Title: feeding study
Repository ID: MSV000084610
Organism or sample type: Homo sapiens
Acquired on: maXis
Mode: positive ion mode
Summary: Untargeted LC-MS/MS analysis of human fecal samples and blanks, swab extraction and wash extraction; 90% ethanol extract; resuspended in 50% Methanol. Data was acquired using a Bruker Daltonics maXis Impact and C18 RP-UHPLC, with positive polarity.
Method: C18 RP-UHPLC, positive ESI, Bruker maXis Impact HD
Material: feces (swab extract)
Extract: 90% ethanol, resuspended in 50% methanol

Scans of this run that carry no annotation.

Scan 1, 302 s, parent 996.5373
strong (>30%): 133.077 177.100 89.053
medium (5-30%): 124.072 146.084 102.060 221.124 87.038 155.088 168.096 175.084 117.083 131.061 199.112 113.052 134.080 265.148
weak (<5%): 80.049 73.023 190.107 159.090 178.103 219.107 161.106 144.067 309.170 115.067 243.135

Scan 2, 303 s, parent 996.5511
strong (>30%): 133.079 89.055 177.103
medium (5-30%): 124.074 146.086 102.062 87.039 155.091 221.127 168.098 131.063 175.087 117.084 134.082 80.050 113.054 199.115 265.151
weak (<5%): 73.024 219.111 159.093 190.110 178.106 166.082 144.069 115.069 161.109 309.174

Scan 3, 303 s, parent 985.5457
strong (>30%): 133.079 177.103 89.055
medium (5-30%): 124.074 146.086 102.062 87.039 221.127 155.091 168.098 131.064 175.087 117.085 134.082 199.115 113.054 159.093 80.050
weak (<5%): 265.151 190.110 166.081 178.106 73.024 219.111 144.069 161.109 309.175 243.139

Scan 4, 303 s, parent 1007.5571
strong (>30%): 133.079 177.103 89.055
medium (5-30%): 124.074 146.086 102.062 221.126 87.039 155.091 131.063 175.088 168.098 117.085 199.115 134.082 166.081 113.053 80.050 144.069
weak (<5%): 159.093 73.025 178.106 265.150 188.093 190.111 219.110 161.108 309.174

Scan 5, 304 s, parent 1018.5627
strong (>30%): 133.079 177.103 89.055
medium (5-30%): 124.074 146.086 102.062 221.127 87.039 155.091 168.098 131.063 175.087 117.084 166.081 144.069 113.054 134.082 188.093 80.050 199.115 265.152 159.093 73.024
weak (<5%): 190.110 219.111 210.106 161.108 178.106

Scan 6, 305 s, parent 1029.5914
strong (>30%): 133.082 177.107 89.057
medium (5-30%): 124.077 146.090 166.085 87.042 221.133 144.073 102.064 168.102 131.066 175.091 155.094 188.099 117.087 265.158 190.115 113.057 134.086 199.119 210.110 159.096 80.052
weak (<5%): 232.121 254.135 219.117 309.183

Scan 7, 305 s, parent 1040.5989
strong (>30%): 133.082 177.107 89.057
medium (5-30%): 146.089 124.077 221.131 87.041 144.072 166.086 102.064 188.097 131.066 175.092 117.087 155.095 168.103 265.156 210.110 199.120 134.086 232.124 115.073
weak (<5%): 113.056 159.096 219.117 190.115 448.127 254.135

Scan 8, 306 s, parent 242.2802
strong (>30%): 142.157 242.280 186.219
medium (5-30%): 100.110 184.203 143.160 130.156
weak (<5%): 128.141 187.222

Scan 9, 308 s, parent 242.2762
strong (>30%): 142.154 242.277 186.216 100.109
medium (5-30%): 184.200 143.158 130.155
weak (<5%): 187.218 128.140 185.203

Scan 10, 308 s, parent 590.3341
strong (>30%): 133.082 89.057 177.106 102.064 124.076
medium (5-30%): 73.026 146.089 343.155 80.052 87.041 144.073 180.096 155.094 166.084 301.146 221.130 134.086 303.161 344.158 131.065
weak (<5%): 90.060 168.101 345.135 481.247 111.070 178.111 393.198 117.087

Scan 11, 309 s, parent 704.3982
strong (>30%): 133.081 89.057 177.107 124.076 102.064
medium (5-30%): 146.089 144.072 166.085 87.041 80.052 73.026 155.095 221.131 188.097 131.066 117.087 168.102 134.085 113.057 210.109 701.370
weak (<5%): 481.248 115.072 178.110 232.123 159.097 175.089 190.114

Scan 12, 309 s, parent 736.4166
strong (>30%): 133.082 89.057 177.106 124.076
medium (5-30%): 102.064 144.072 166.085 146.089 221.132 87.041 188.097 80.052 155.094 131.066 134.085 73.026 210.109 232.123 168.102 175.090 254.135 117.087
weak (<5%): 190.114 113.056 265.153 331.162 701.373 178.111
